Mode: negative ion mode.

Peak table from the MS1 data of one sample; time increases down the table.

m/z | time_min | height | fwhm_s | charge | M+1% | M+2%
218.866 | 8.06 | 1.3e1 | 4 | - | - | -
118.994 | 8.07 | 1.1e1 | 15 | - | - | -
229.019 | 8.08 | 5.1e0 | 6 | - | - | -
173.876 | 8.08 | 1.6e1 | 7 | - | - | -
183.020 | 8.08 | 1.0e1 | 5 | - | - | -
433.108 | 8.09 | 5.1e0 | 9 | - | - | -
101.939 | 8.10 | 1.0e1 | 5 | - | - | -
134.898 | 8.10 | 8.4e0 | 9 | - | - | -
112.990 | 8.10 | 7.1e0 | 7 | - | - | -
560.119 | 8.10 | 6.1e0 | 6 | - | - | -
100.934 | 8.11 | 3.6e1 | 25 | - | - | -
103.923 | 8.11 | 2.6e1 | 5 | - | - | -
564.094 | 8.12 | 2.7e1 | 4 | - | - | -
190.933 | 8.14 | 1.1e1 | 3 | - | - | -
172.864 | 8.14 | 8.2e0 | 7 | - | - | -
171.939 | 8.14 | 5.1e0 | 6 | - | - | -
118.922 | 8.14 | 5.1e0 | 5 | - | - | -
162.982 | 8.15 | 1.7e1 | 10 | - | - | -
206.973 | 8.16 | 2.8e1 | 7 | - | - | -
635.071 | 8.16 | 6.1e0 | 5 | - | - | -
101.939 | 8.18 | 1.4e1 | 6 | - | - | -
517.086 | 8.19 | 1.1e1 | 4 | - | - | -
103.921 | 8.19 | 2.0e1 | 3 | - | - | -
145.933 | 8.19 | 1.6e1 | 3 | - | - | -
190.923 | 8.19 | 1.1e1 | 4 | - | - | -
112.984 | 8.19 | 8.1e0 | 8 | - | - | -
114.939 | 8.21 | 1.6e1 | 7 | - | - | -
262.860 | 8.21 | 1.2e1 | 4 | - | - | -
617.031 | 8.21 | 7.1e0 | 5 | - | - | -
117.929 | 8.22 | 3.4e1 | 22 | - | - | -
199.847 | 8.22 | 1.1e1 | 8 | - | - | -
146.940 | 8.23 | 2.2e1 | 14 | - | - | -
135.905 | 8.24 | 9.1e0 | 3 | - | - | -
178.977 | 8.25 | 1.6e1 | 7 | - | - | -
511.234 | 8.25 | 1.5e1 | 4 | - | - | -
110.952 | 8.26 | 4.1e0 | 4 | - | - | -
144.924 | 8.27 | 3.2e1 | 20 | - | - | -
187.854 | 8.27 | 9.5e0 | 4 | - | - | -
505.156 | 8.27 | 7.1e0 | 3 | - | - | -
173.933 | 8.27 | 5.1e0 | 7 | - | - | -
146.943 | 8.29 | 2.5e1 | 8 | - | - | -
171.932 | 8.29 | 1.1e1 | 7 | - | - | -
118.994 | 8.29 | 1.1e1 | 11 | - | - | -
105.936 | 8.29 | 5.1e0 | 5 | - | - | -
165.908 | 8.30 | 7.1e0 | 3 | - | - | -
162.982 | 8.31 | 2.0e1 | 4 | - | - | -
162.887 | 8.31 | 6.1e0 | 3 | - | - | -
135.896 | 8.32 | 5.7e0 | 6 | - | - | -
125.929 | 8.33 | 1.7e1 | 3 | - | - | -
134.992 | 8.35 | 1.2e1 | 7 | - | - | -
114.936 | 8.36 | 1.3e1 | 7 | - | - | -
123.906 | 8.37 | 4.7e0 | 5 | - | - | -
104.931 | 8.38 | 5.1e0 | 4 | - | - | -
183.019 | 8.39 | 1.0e1 | 7 | - | - | -
125.930 | 8.40 | 1.9e1 | 6 | - | - | -
174.874 | 8.40 | 1.7e1 | 6 | - | - | -
134.893 | 8.40 | 1.0e1 | 3 | - | - | -
355.022 | 8.41 | 8.4e0 | 5 | - | - | -
145.929 | 8.41 | 2.6e1 | 5 | - | - | -
262.871 | 8.41 | 1.4e1 | 3 | - | - | -
125.877 | 8.41 | 8.1e0 | 6 | - | - | -
146.940 | 8.43 | 2.0e1 | 6 | - | - | -
235.926 | 8.43 | 9.1e0 | 6 | - | - | -
378.764 | 8.43 | 5.1e0 | 4 | - | - | -
110.946 | 8.43 | 4.1e0 | 5 | - | - | -
216.863 | 8.46 | 6.1e0 | 5 | - | - | -
603.128 | 8.47 | 4.1e0 | 5 | - | - | -
101.941 | 8.48 | 1.6e1 | 9 | - | - | -
103.921 | 8.49 | 2.0e1 | 7 | - | - | -
174.878 | 8.49 | 1.6e1 | 7 | - | - | -
218.868 | 8.51 | 1.4e1 | 13 | - | - | -
190.929 | 8.51 | 1.3e1 | 3 | - | - | -
162.982 | 8.52 | 2.2e1 | 11 | - | - | -
235.932 | 8.53 | 1.2e1 | 5 | - | - | -
165.910 | 8.54 | 5.8e0 | 6 | - | - | -
171.881 | 8.54 | 3.0e0 | 6 | - | - | -
146.941 | 8.55 | 2.4e1 | 8 | - | - | -
134.989 | 8.55 | 1.6e1 | 10 | - | - | -
174.878 | 8.56 | 1.6e1 | 3 | - | - | -
112.985 | 8.56 | 1.1e1 | 6 | - | - | -
128.937 | 8.56 | 5.1e0 | 5 | - | - | -
183.019 | 8.57 | 1.4e1 | 3 | - | - | -
117.929 | 8.59 | 3.3e1 | 33 | - | - | -
127.876 | 8.59 | 4.6e0 | 5 | - | - | -
604.119 | 8.60 | 9.1e0 | 3 | - | - | -
548.098 | 8.60 | 4.1e0 | 4 | - | - | -
217.861 | 8.61 | 1.1e1 | 10 | - | - | -
110.952 | 8.61 | 5.1e0 | 4 | - | - | -
223.030 | 8.62 | 5.7e0 | 3 | - | - | -
125.876 | 8.63 | 1.0e1 | 3 | - | - | -
199.849 | 8.63 | 1.0e1 | 6 | - | - | -
162.985 | 8.64 | 1.8e1 | 9 | - | - | -
146.934 | 8.64 | 1.3e1 | 5 | - | - | -
720.018 | 8.64 | 5.1e0 | 6 | - | - | -
183.016 | 8.65 | 1.2e1 | 7 | - | - | -
118.019 | 8.66 | 5.1e0 | 4 | - | - | -
123.902 | 8.67 | 7.1e0 | 9 | - | - | -
134.895 | 8.68 | 8.1e0 | 4 | - | - | -
103.922 | 8.68 | 2.2e1 | 4 | - | - | -
137.010 | 8.69 | 3.7e1 | 21 | - | - | -
145.933 | 8.69 | 2.3e1 | 10 | - | - | -
173.872 | 8.70 | 2.0e1 | 16 | - | - | -
118.996 | 8.72 | 1.2e1 | 10 | - | - | -
187.854 | 8.72 | 9.8e0 | 8 | - | - | -
101.949 | 8.72 | 7.1e0 | 4 | - | - | -
198.875 | 8.72 | 5.1e0 | 7 | - | - | -
146.940 | 8.73 | 2.3e1 | 5 | - | - | -
112.986 | 8.73 | 1.1e1 | 6 | - | - | -
127.936 | 8.73 | 8.1e0 | 9 | - | - | -
104.933 | 8.73 | 5.1e0 | 7 | - | - | -
144.924 | 8.74 | 3.3e1 | 10 | - | - | -
114.939 | 8.74 | 1.8e1 | 18 | - | - | -
190.929 | 8.75 | 1.6e1 | 7 | - | - | -
235.925 | 8.76 | 7.3e0 | 3 | - | - | -
169.875 | 8.77 | 5.4e0 | 4 | - | - | -
154.943 | 8.79 | 6.1e0 | 10 | - | - | -
425.095 | 8.79 | 5.1e0 | 5 | - | - | -
378.775 | 8.80 | 8.1e0 | 5 | - | - | -
112.990 | 8.80 | 8.1e0 | 4 | - | - | -
173.938 | 8.80 | 5.8e0 | 5 | - | - | -
172.865 | 8.82 | 9.1e0 | 4 | - | - | -
109.944 | 8.82 | 5.1e0 | 4 | - | - | -
134.899 | 8.83 | 1.5e1 | 7 | - | - | -
129.937 | 8.83 | 5.0e0 | 11 | - | - | -
206.976 | 8.84 | 3.4e1 | 13 | - | - | -
173.871 | 8.84 | 1.8e1 | 2 | - | - | -
648.127 | 8.84 | 9.1e0 | 6 | - | - | -
162.891 | 8.84 | 6.5e0 | 5 | - | - | -
189.859 | 8.84 | 6.1e0 | 5 | - | - | -
162.985 | 8.85 | 2.0e1 | 6 | - | - | -
150.918 | 8.85 | 4.5e0 | 4 | - | - | -
171.879 | 8.86 | 4.1e0 | 5 | - | - | -
125.931 | 8.88 | 2.6e1 | 23 | - | - | -
172.869 | 8.89 | 1.3e1 | 3 | - | - | -
174.868 | 8.90 | 1.1e1 | 3 | - | - | -
263.870 | 8.90 | 4.1e0 | 4 | - | - | -
103.922 | 8.91 | 1.8e1 | 14 | - | - | -
178.979 | 8.94 | 1.6e1 | 15 | - | - | -
447.129 | 8.95 | 1.7e1 | 5 | - | - | -
190.927 | 8.95 | 1.5e1 | 7 | - | - | -
134.994 | 8.95 | 1.1e1 | 5 | - | - | -
368.988 | 8.95 | 5.1e0 | 7 | - | - | -
522.054 | 8.95 | 5.1e0 | 4 | - | - | -
511.091 | 8.96 | 3.7e1 | 5 | - | - | -
556.017 | 8.96 | 3.2e1 | 6 | 1 | 38 | -
114.939 | 8.96 | 1.4e1 | 7 | - | - | -
512.086 | 8.96 | 1.2e1 | 7 | - | - | -
520.060 | 8.96 | 1.1e1 | 7 | - | - | -
200.866 | 8.96 | 9.1e0 | 4 | - | - | -
125.872 | 8.96 | 5.9e0 | 5 | - | - | -
501.126 | 8.97 | 1.9e1 | 5 | - | - | -
647.010 | 8.98 | 4.0e1 | 6 | - | - | -
145.933 | 8.98 | 2.5e1 | 7 | - | - | -
680.010 | 8.98 | 1.0e1 | 4 | - | - | -
144.926 | 8.99 | 3.4e1 | 10 | - | - | -
580.065 | 8.99 | 1.3e1 | 6 | - | - | -
528.084 | 9.00 | 2.5e1 | 7 | - | - | -
146.939 | 9.00 | 2.2e1 | 4 | - | - | -
134.990 | 9.00 | 1.2e1 | 4 | - | - | -
163.905 | 9.01 | 5.1e0 | 4 | - | - | -
103.924 | 9.01 | 1.8e1 | 7 | - | - | -
647.327 | 9.02 | 2.2e1 | 4 | - | - | -
162.985 | 9.02 | 1.4e1 | 6 | - | - | -
118.931 | 9.03 | 1.3e1 | 8 | - | - | -
174.873 | 9.03 | 9.2e0 | 6 | - | - | -
127.944 | 9.03 | 8.1e0 | 4 | - | - | -
206.973 | 9.04 | 2.4e1 | 4 | - | - | -
217.861 | 9.04 | 9.1e0 | 5 | - | - | -
225.903 | 9.04 | 5.1e0 | 6 | - | - | -
447.145 | 9.06 | 1.4e1 | 4 | - | - | -
173.868 | 9.07 | 1.7e1 | 7 | - | - | -
135.904 | 9.07 | 6.1e0 | 7 | - | - | -
633.029 | 9.07 | 5.1e0 | 4 | - | - | -
154.939 | 9.08 | 1.1e1 | 5 | - | - | -
837.899 | 9.08 | 4.1e0 | 5 | - | - | -
125.929 | 9.09 | 2.6e1 | 23 | - | - | -
162.981 | 9.09 | 1.5e1 | 10 | - | - | -
262.861 | 9.09 | 9.2e0 | 5 | - | - | -
637.048 | 9.09 | 2.7e0 | 3 | - | - | -
102.950 | 9.10 | 3.6e1 | 64 | - | - | -
236.105 | 9.10 | 2.0e1 | 4 | - | - | -
532.091 | 9.10 | 1.7e1 | 4 | - | - | -
134.896 | 9.10 | 1.3e1 | 7 | - | - | -
173.872 | 9.11 | 1.5e1 | 4 | - | - | -
145.929 | 9.12 | 2.4e1 | 18 | - | - | -
178.981 | 9.12 | 1.6e1 | 5 | - | - | -
617.698 | 9.12 | 6.1e0 | 4 | - | - | -
118.926 | 9.12 | 1.1e1 | 5 | - | - | -
117.930 | 9.13 | 3.7e1 | 21 | - | - | -
693.328 | 9.13 | 1.2e1 | 4 | - | - | -
585.021 | 9.13 | 1.1e1 | 3 | - | - | -
378.776 | 9.13 | 6.3e0 | 6 | - | - | -
556.020 | 9.15 | 1.8e1 | 5 | - | - | -
447.145 | 9.16 | 7.9e0 | 8 | - | - | -
118.961 | 9.17 | 2.1e0 | 5 | - | - | -
134.901 | 9.18 | 1.2e1 | 5 | - | - | -
529.089 | 9.18 | 6.6e0 | 5 | - | - | -
118.944 | 9.18 | 5.1e0 | 5 | - | - | -
684.923 | 9.18 | 4.1e0 | 6 | - | - | -
200.857 | 9.19 | 9.7e0 | 4 | - | - | -
